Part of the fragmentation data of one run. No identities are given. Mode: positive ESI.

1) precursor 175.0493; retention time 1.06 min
175.047 79; 160.167 40; 160.038 26; 159.033 40; 158.040 29; 157.033 100; 141.017 35; 139.010 70; 134.035 38; 123.000 38; 121.992 26; 120.993 33; 107.038 35; 98.002 27

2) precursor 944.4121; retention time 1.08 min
944.415 100; 930.344 9; 927.444 15; 813.953 28; 796.062 17; 782.980 21; 778.914 33; 754.892 21; 677.483 30; 135.109 37

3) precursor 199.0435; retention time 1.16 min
194.151 36; 177.043 42; 176.054 58; 175.048 81; 159.045 36; 158.026 41; 157.036 100; 139.014 78; 137.120 35; 135.000 33; 125.054 38; 121.005 71; 116.981 42; 107.036 36

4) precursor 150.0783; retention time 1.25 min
134.998 100; 116.982 43; 106.110 42; 96.236 37; 60.306 48

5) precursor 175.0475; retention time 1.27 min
175.047 20; 163.173 26; 159.038 26; 157.026 84; 151.023 26; 147.033 20; 146.012 21; 139.011 100; 134.035 22; 122.999 58; 122.009 24; 121.994 21; 107.034 25; 107.008 31

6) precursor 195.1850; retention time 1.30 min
179.153 36; 176.970 34; 175.050 44; 159.033 31; 157.039 41; 157.024 74; 147.036 46; 142.023 55; 141.023 48; 140.969 50; 139.011 100; 134.998 38; 121.002 51; 120.132 48

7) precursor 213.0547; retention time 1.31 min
176.018 50; 173.044 52; 166.016 61; 153.018 56; 145.164 60; 143.052 58; 136.984 53; 126.037 79; 125.025 100; 116.019 61; 109.043 52; 100.026 64; 98.003 61; 95.124 52

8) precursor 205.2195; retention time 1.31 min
179.137 39; 167.010 42; 165.043 49; 163.107 38; 157.141 39; 157.040 100; 156.999 50; 151.971 50; 121.007 98; 119.146 39; 107.984 20; 101.994 30; 100.974 26; 95.095 13

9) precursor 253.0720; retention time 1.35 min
235.048 100; 218.023 25; 217.031 55; 201.923 36; 201.019 23; 199.012 71; 177.986 22; 171.008 25; 167.996 32; 147.005 24; 135.003 24; 130.062 26; 123.003 25; 74.915 32

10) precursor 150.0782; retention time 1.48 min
135.002 46; 116.983 100; 110.056 54; 72.046 38

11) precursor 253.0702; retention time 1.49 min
237.047 55; 235.055 100; 234.016 40; 217.034 49; 199.014 63; 195.995 34; 195.184 38; 181.991 36; 181.005 33; 165.040 37; 156.035 38; 155.983 39; 147.149 37; 140.162 35

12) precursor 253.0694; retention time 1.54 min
237.052 34; 235.054 63; 219.054 45; 217.035 97; 216.967 47; 206.006 49; 204.039 54; 201.081 57; 199.016 100; 193.046 43; 150.015 52; 139.097 57; 139.021 47; 129.011 42

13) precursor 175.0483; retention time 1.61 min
158.023 18; 157.030 100; 153.014 18; 141.019 24; 139.011 82; 125.029 34; 123.001 47; 121.027 19; 121.003 30; 116.979 21; 111.132 32; 104.991 18; 100.996 17; 92.943 23

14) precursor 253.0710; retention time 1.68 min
237.052 56; 235.054 66; 233.070 47; 227.164 52; 217.039 53; 201.016 56; 200.016 77; 199.014 100; 185.022 39; 184.965 45; 164.994 43; 158.993 45; 157.048 39; 123.098 47

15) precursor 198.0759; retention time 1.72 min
175.047 52; 174.027 19; 159.039 16; 157.033 40; 141.015 35; 140.012 30; 139.012 100; 123.001 22; 121.000 19; 119.984 23; 116.977 17; 112.999 19; 84.050 17; 53.997 18

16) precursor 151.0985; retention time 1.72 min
135.000 100; 120.133 41; 116.980 40; 105.085 37

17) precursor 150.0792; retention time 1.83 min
135.005 29; 120.992 29; 116.981 100; 107.123 40; 106.108 29; 94.104 33

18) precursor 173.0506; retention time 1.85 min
157.028 84; 156.969 35; 146.089 37; 140.009 34; 139.012 78; 136.996 29; 134.998 100; 133.987 30; 125.025 35; 121.006 37; 117.024 29; 111.128 33; 99.138 35; 90.939 31

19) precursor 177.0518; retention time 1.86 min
175.049 100; 171.031 12; 160.043 22; 159.036 34; 157.041 34; 139.016 45; 134.996 32; 125.000 29; 123.134 23; 123.003 33; 117.106 29; 117.027 33; 102.049 15; 69.051 4

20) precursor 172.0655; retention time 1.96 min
157.033 56; 154.136 78; 153.019 73; 150.076 68; 139.011 60; 135.001 89; 125.029 100; 121.000 73; 106.870 46; 105.036 59; 100.994 60; 79.018 36

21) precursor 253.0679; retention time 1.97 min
237.062 20; 236.055 19; 235.052 46; 231.032 20; 217.029 17; 200.036 18; 199.108 18; 199.014 100; 181.011 24; 180.996 20; 169.033 24; 167.981 17; 132.961 18; 123.134 18

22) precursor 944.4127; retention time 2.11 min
944.406 100; 859.306 9; 847.948 23; 807.153 22; 779.575 23; 755.018 15; 751.958 16; 743.006 33; 704.624 25; 588.377 14; 345.283 15; 305.291 4; 188.108 7; 108.014 27

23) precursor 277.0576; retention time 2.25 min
213.012 56; 210.042 40; 199.015 35; 194.981 36; 194.931 39; 185.036 36; 181.117 36; 179.012 39; 174.009 100; 167.025 52; 164.994 42; 155.985 39; 147.021 48; 104.954 49

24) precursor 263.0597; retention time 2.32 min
229.013 29; 219.030 28; 217.036 62; 199.046 44; 199.018 100; 183.016 57; 180.962 28; 171.107 33; 162.996 35; 158.048 41; 157.038 28; 139.024 30; 122.038 30; 121.018 31

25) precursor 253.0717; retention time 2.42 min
237.051 53; 236.051 25; 235.049 39; 219.033 33; 217.035 100; 207.033 29; 200.016 37; 199.015 37; 187.020 25; 181.031 24; 167.033 31; 149.197 24; 138.989 27; 136.989 24

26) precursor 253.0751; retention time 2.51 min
235.055 88; 217.035 100; 213.015 57; 202.020 43; 199.019 80; 180.997 54; 176.970 32; 167.036 40; 163.054 37; 149.976 36; 139.026 54; 95.041 38; 91.091 41; 83.991 35

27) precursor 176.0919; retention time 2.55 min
159.038 37; 158.032 34; 157.030 44; 141.023 42; 139.912 20; 139.012 100; 129.081 31; 125.027 36; 123.001 39; 121.003 31; 117.145 19; 117.121 17; 94.985 25; 92.939 21

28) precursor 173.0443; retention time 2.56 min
167.028 36; 157.034 40; 153.016 40; 150.086 32; 140.021 46; 139.012 100; 133.113 47; 128.070 31; 128.041 31; 118.977 42; 117.028 46; 114.000 51; 107.039 43; 92.938 38

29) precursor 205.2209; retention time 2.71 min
194.084 44; 169.027 32; 165.042 84; 157.046 31; 141.019 31; 139.022 100; 135.997 30; 135.053 31; 128.000 31; 122.005 37; 121.031 41; 117.040 30; 103.016 40; 99.003 32

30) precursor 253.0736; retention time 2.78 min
253.072 44; 235.053 47; 220.039 24; 219.021 22; 218.035 19; 217.035 100; 213.012 19; 208.134 25; 201.018 52; 200.008 21; 199.017 80; 182.959 26; 167.989 22; 91.093 23

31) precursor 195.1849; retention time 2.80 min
191.104 48; 175.052 58; 159.038 46; 157.111 28; 157.031 47; 139.012 100; 138.117 51; 135.000 53; 120.989 41; 116.977 43; 113.991 30; 108.025 53; 101.000 40; 96.982 41

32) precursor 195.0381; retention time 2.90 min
189.056 23; 187.015 28; 180.173 25; 177.010 33; 175.054 32; 157.032 100; 151.155 34; 149.036 28; 139.015 33; 137.048 28; 128.023 42; 121.005 40; 115.045 33; 110.054 26

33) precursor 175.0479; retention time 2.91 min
175.044 53; 173.070 22; 167.030 21; 165.099 22; 158.043 27; 157.030 76; 141.021 31; 140.010 39; 139.012 100; 138.993 29; 131.145 22; 129.016 30; 121.002 38; 110.054 19

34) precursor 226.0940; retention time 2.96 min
196.998 47; 195.006 38; 185.050 58; 183.064 42; 175.058 56; 157.040 100; 147.009 36; 139.026 37; 136.999 37; 130.126 34; 126.991 38; 117.018 33; 115.995 45; 99.002 62

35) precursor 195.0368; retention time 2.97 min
175.050 38; 172.997 18; 161.078 38; 157.970 32; 157.030 48; 146.966 42; 139.010 100; 138.031 28; 136.999 34; 125.966 29; 123.005 30; 121.007 41; 116.981 53

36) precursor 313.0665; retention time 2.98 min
278.036 24; 277.027 100; 267.025 29; 262.020 28; 259.013 27; 256.999 23; 237.964 26; 211.994 26; 183.984 30; 181.155 28; 158.955 33; 148.177 30; 135.000 22; 95.022 30

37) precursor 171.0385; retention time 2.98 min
171.039 34; 153.016 36; 134.998 100; 134.036 36; 133.145 26; 127.092 9; 124.008 4; 116.983 71

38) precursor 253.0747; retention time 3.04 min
248.976 30; 246.976 35; 235.053 100; 217.031 40; 215.045 28; 209.008 31; 201.014 35; 200.072 35; 199.013 52; 199.006 41; 183.990 35; 169.040 28; 164.054 30; 139.024 44

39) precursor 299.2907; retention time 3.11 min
283.030 33; 261.289 26; 261.013 38; 237.013 19; 225.000 44; 223.025 27; 207.990 28; 202.966 100; 195.991 43; 194.992 45; 183.981 37; 178.970 47; 175.082 19; 167.151 34

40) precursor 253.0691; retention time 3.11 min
253.067 25; 238.993 27; 236.058 34; 235.052 100; 217.039 62; 200.089 34; 199.013 84; 189.015 49; 182.997 46; 172.045 33; 167.028 25; 151.989 29; 131.143 25; 121.005 46

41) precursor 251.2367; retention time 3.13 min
235.278 46; 235.049 100; 217.034 52; 216.970 36; 200.016 42; 199.014 75; 197.012 39; 193.079 37; 192.004 58; 180.994 48; 165.043 32; 161.083 43; 133.154 48; 124.969 53

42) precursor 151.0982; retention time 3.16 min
135.003 100; 118.970 49; 117.980 47; 116.980 89; 95.113 6

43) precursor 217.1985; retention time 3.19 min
199.018 42; 177.010 100; 175.040 43; 171.031 43; 161.040 52; 157.038 37; 153.946 11; 146.137 38; 139.985 48; 136.041 29; 135.985 48; 132.963 49; 103.012 50

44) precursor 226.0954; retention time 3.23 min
214.045 43; 213.012 30; 192.027 37; 185.055 43; 157.041 34; 149.024 31; 142.023 38; 140.054 32; 139.026 100; 137.013 39; 127.022 56; 121.007 38; 105.981 48; 78.067 30

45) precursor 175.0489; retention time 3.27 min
159.025 31; 158.968 39; 158.030 39; 157.031 71; 147.058 38; 141.017 66; 140.014 27; 139.011 100; 122.999 36; 116.986 31; 107.010 39; 103.105 35; 100.996 30; 75.016 49

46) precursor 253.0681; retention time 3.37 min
235.042 100; 219.032 41; 201.013 39; 199.014 93; 196.996 39; 193.998 40; 190.010 57; 173.115 45; 167.989 39; 157.985 54; 151.954 49; 149.163 41; 135.139 53; 95.132 38

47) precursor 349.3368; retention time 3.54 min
349.339 100; 284.989 32; 280.767 35; 269.062 31; 247.030 35; 238.996 22; 235.059 27; 232.955 29; 229.100 32; 226.283 24; 214.042 37; 199.116 23; 197.144 36; 108.135 36

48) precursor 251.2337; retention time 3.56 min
249.052 37; 240.050 42; 235.047 100; 217.038 47; 210.943 34; 199.016 47; 177.020 31; 146.966 33; 140.979 37; 139.022 31; 137.083 37; 136.983 35; 131.054 36; 71.889 43

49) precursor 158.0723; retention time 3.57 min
139.012 46; 134.039 100; 130.119 40; 126.028 53; 125.028 79; 121.010 59; 117.029 38; 116.981 50; 113.037 33; 109.012 26; 108.069 48; 107.039 84; 107.010 46; 99.003 54

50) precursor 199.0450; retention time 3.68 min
177.056 82; 175.049 100; 158.068 44; 157.031 79; 155.027 43; 154.099 50; 142.001 44; 140.021 47; 139.017 50; 133.159 43; 121.009 45; 117.028 87; 110.081 42; 110.056 46

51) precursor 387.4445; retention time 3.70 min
336.022 38; 322.039 42; 321.039 34; 300.014 39; 287.356 32; 283.016 38; 273.985 50; 271.044 48; 268.990 36; 248.995 36; 205.224 100; 180.074 38; 170.178 43; 133.143 43

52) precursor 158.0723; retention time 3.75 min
143.130 45; 138.996 39; 135.003 72; 134.038 51; 129.018 42; 125.027 100; 115.120 54; 115.060 61; 108.013 39; 107.034 60; 107.009 57; 101.994 55; 98.000 53; 89.987 53

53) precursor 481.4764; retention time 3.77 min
481.479 100; 441.357 26; 396.378 20; 389.057 23; 377.032 20; 367.053 28; 362.003 22; 350.984 29; 347.190 19; 297.293 23; 287.079 21; 271.083 28; 227.194 21; 130.117 29

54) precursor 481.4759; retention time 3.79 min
481.477 100; 448.031 8; 409.241 7; 399.734 8; 390.047 8; 378.463 8; 351.014 7; 275.205 8; 255.189 7; 231.132 8; 197.216 8; 178.193 7; 136.136 9; 124.138 7

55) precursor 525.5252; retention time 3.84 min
525.524 100; 523.542 18; 442.014 16; 434.687 21; 417.099 18; 375.090 19; 366.002 23; 348.252 19; 322.035 19; 315.270 17; 315.008 18; 303.330 22; 299.001 21; 208.956 20

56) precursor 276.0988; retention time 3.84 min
241.041 40; 236.062 32; 235.057 100; 217.033 54; 216.999 37; 213.015 30; 209.166 42; 199.022 83; 192.988 45; 187.007 30; 177.994 29; 176.055 34; 153.966 31; 138.028 35

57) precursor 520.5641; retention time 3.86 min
414.023 90; 407.926 85; 395.653 69; 394.981 90; 387.665 83; 384.450 67; 380.118 90; 339.332 69; 336.321 75; 328.969 85; 231.144 79; 205.221 81; 177.190 88; 133.145 100

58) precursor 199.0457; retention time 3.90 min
177.065 95; 171.041 47; 166.054 51; 164.052 58; 160.038 53; 158.033 52; 157.033 100; 143.019 55; 141.025 48; 139.010 64; 128.023 63; 117.027 83; 107.038 87; 95.126 59

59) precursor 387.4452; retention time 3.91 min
359.398 18; 333.051 22; 321.011 15; 311.046 15; 304.009 15; 291.039 20; 273.231 19; 253.957 15; 241.026 23; 238.188 20; 224.010 16; 205.222 100; 178.197 45; 135.139 23

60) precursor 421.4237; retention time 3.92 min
419.411 63; 415.344 61; 363.022 70; 355.350 65; 351.032 84; 341.021 91; 332.016 77; 317.724 63; 298.097 81; 296.974 77; 280.978 100; 260.987 79; 185.109 83; 149.090 63

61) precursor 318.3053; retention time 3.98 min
262.991 16; 260.007 16; 258.046 16; 253.013 16; 235.975 15; 231.108 15; 222.024 17; 207.222 15; 205.222 100; 184.159 19; 178.202 20; 169.064 16; 164.999 18; 153.019 16

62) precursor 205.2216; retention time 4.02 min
191.084 28; 180.007 35; 175.063 27; 175.011 28; 167.018 43; 149.039 41; 139.023 51; 127.063 26; 121.003 100; 116.981 31; 116.010 33; 106.927 28; 104.010 35; 70.048 31

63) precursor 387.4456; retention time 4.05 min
355.394 5; 327.048 6; 307.281 5; 292.127 5; 273.264 4; 264.737 5; 223.239 7; 208.177 5; 206.225 11; 205.221 100; 204.173 6; 178.197 31; 149.168 5; 105.989 4

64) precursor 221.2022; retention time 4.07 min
179.983 78; 175.024 94; 171.972 100; 159.040 80; 153.019 66; 150.017 64; 141.009 82; 120.015 90; 118.977 66; 117.121 60; 98.942 100; 82.951 84; 45.000 52

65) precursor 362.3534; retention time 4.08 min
362.349 100; 351.032 23; 329.031 19; 317.717 19; 303.007 16; 289.012 17; 282.742 21; 279.031 18; 218.212 16; 205.227 44; 183.224 26; 163.902 18; 159.133 22; 111.119 18

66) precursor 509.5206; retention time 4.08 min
509.514 100; 473.455 21; 430.985 24; 423.112 32; 372.035 27; 331.049 27; 325.387 25; 325.297 23; 291.321 32; 270.978 20; 257.008 27; 251.205 21; 205.226 24; 156.065 23

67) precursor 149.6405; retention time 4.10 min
144.111 40; 139.033 36; 135.000 71; 134.141 100; 132.056 45; 116.977 46; 115.009 25; 114.994 48; 112.110 35; 111.021 42; 110.056 47; 98.033 45

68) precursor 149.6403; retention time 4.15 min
136.064 37; 128.907 20; 128.891 31; 117.014 37; 111.064 44; 110.133 14; 110.055 100; 106.069 31; 103.978 6; 102.996 44; 98.004 41

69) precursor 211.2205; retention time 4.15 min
209.103 73; 173.120 68; 169.025 68; 167.028 81; 165.096 66; 157.126 74; 157.041 77; 143.045 81; 142.080 74; 141.023 65; 135.003 66; 131.988 82; 121.156 100; 110.075 61

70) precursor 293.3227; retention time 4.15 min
284.747 64; 257.230 100; 248.217 100; 245.035 89; 240.210 65; 239.219 80; 230.207 59; 221.974 59; 212.188 91; 202.252 69; 194.170 97; 193.210 70; 181.098 58; 161.206 68

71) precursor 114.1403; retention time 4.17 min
114.140 100

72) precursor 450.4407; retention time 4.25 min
450.441 100; 447.429 10; 432.785 10; 429.400 12; 405.714 9; 387.222 8; 377.681 9; 373.050 9; 309.031 9; 284.213 9; 227.272 8; 188.182 9; 166.167 10; 144.141 9

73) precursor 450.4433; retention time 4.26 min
450.443 100; 412.170 15; 409.471 16; 406.043 15; 400.156 18; 380.056 16; 379.017 17; 353.154 15; 348.122 17; 342.397 13; 259.186 13; 146.154 17; 133.144 14; 102.111 16

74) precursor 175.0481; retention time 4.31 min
175.046 46; 158.033 26; 157.023 30; 145.006 34; 144.053 42; 139.011 100; 133.019 21; 117.003 34; 116.981 47; 107.008 31; 92.941 13; 88.991 39

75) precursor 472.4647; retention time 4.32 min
472.459 100; 470.920 39; 441.855 64; 439.235 35; 425.002 42; 397.020 36; 395.000 34; 394.692 35; 276.935 36; 254.195 37; 249.272 47; 124.132 42; 117.141 43; 102.109 57

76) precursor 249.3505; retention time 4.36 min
235.068 69; 231.038 64; 211.073 64; 197.197 93; 195.153 95; 186.036 100; 185.979 69; 179.204 64; 174.022 71; 162.034 69; 155.072 66; 136.122 73; 135.144 78; 135.107 75

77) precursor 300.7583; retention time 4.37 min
261.038 35; 252.744 100; 244.231 39; 236.994 35; 235.077 34; 231.057 52; 217.031 55; 205.221 38; 203.261 46; 200.935 40; 190.172 41; 172.900 37; 170.036 38; 135.109 51

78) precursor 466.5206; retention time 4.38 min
413.471 79; 412.463 92; 339.414 36; 337.401 100; 320.383 36; 296.367 39; 295.335 39; 293.351 43; 228.244 36; 209.222 36; 199.232 46; 161.201 42; 159.183 76; 158.149 57

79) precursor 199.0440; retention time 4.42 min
190.175 32; 177.050 45; 176.973 32; 175.056 100; 167.036 34; 157.030 67; 145.023 32; 141.017 47; 139.011 79; 129.074 31; 122.007 48; 121.003 53; 107.041 32; 90.023 32

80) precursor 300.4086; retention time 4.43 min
272.169 84; 272.044 91; 270.036 95; 263.840 88; 252.750 100; 243.737 83; 235.233 86; 227.278 88; 227.215 90; 210.215 83; 208.257 86; 207.755 91; 205.010 98; 95.122 79

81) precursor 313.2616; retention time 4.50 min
277.018 100; 271.723 52; 256.036 59; 245.175 49; 241.004 69; 235.001 66; 227.206 48; 225.969 60; 222.021 65; 214.185 56; 195.206 49; 175.085 57; 141.983 53; 127.942 49

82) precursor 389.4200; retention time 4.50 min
389.421 100; 363.439 19; 354.052 21; 343.351 21; 338.020 24; 319.216 24; 302.003 21; 270.975 22; 255.018 25; 236.235 22; 216.958 22; 207.187 19; 189.169 22; 174.040 20

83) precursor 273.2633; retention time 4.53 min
235.053 100; 234.159 53; 225.000 53; 223.227 48; 222.196 47; 205.144 52; 201.197 52; 199.234 63; 163.074 52; 157.166 49; 154.134 56; 151.072 48; 134.104 55; 131.140 47

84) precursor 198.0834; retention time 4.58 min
177.052 45; 175.100 44; 175.051 100; 174.077 46; 157.034 53; 141.016 54; 140.025 41; 139.018 78; 129.960 49; 121.005 49; 119.066 46; 113.955 41; 89.017 43; 49.958 51

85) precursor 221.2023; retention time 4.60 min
184.030 35; 175.063 45; 166.149 47; 162.960 49; 158.093 45; 149.163 29; 144.151 38; 141.019 48; 134.998 51; 133.069 36; 116.981 100; 115.088 48

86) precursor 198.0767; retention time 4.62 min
175.047 31; 173.073 29; 170.160 40; 160.164 34; 157.036 31; 149.051 29; 141.015 62; 139.011 100; 127.108 34; 125.112 27; 125.058 28; 121.007 75; 107.039 52; 98.009 33

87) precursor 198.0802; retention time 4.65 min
178.018 40; 176.050 36; 175.055 38; 168.991 36; 157.031 34; 156.154 46; 151.021 35; 141.137 52; 141.015 38; 139.011 100; 135.000 36; 123.000 67; 121.005 57; 120.137 34

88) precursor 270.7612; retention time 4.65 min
260.248 43; 253.244 54; 252.742 41; 249.039 40; 245.041 38; 244.231 55; 243.732 100; 235.230 53; 230.742 42; 223.197 47; 182.163 50; 170.113 38; 157.141 42; 125.147 37

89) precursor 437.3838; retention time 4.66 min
437.386 100; 385.731 19; 377.716 20; 365.103 13; 323.018 23; 318.125 17; 316.027 14; 303.250 14; 301.938 14; 294.967 15; 275.113 17; 235.233 14; 132.157 15; 123.138 15

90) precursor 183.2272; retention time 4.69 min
157.083 39; 149.013 44; 139.007 41; 135.000 76; 134.038 44; 125.027 41; 121.005 38; 117.120 43; 111.021 42; 107.008 56; 103.097 46; 101.992 100; 101.000 40; 98.000 94

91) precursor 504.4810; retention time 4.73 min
504.484 100; 502.462 35; 486.477 19; 429.458 20; 423.358 18; 396.695 22; 387.892 18; 374.088 18; 309.924 21; 309.710 18; 295.675 20; 251.044 20; 207.104 19; 157.165 18

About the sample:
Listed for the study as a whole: Acropora, Porites
MS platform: maXis
Extract: 70% methanol
Transect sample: E
Setting: Vostok island
Method: maXis qTOF positive mode
Material: coral or algae tissue disc
Data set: Southern Line Islands Coral Interactions metabolome
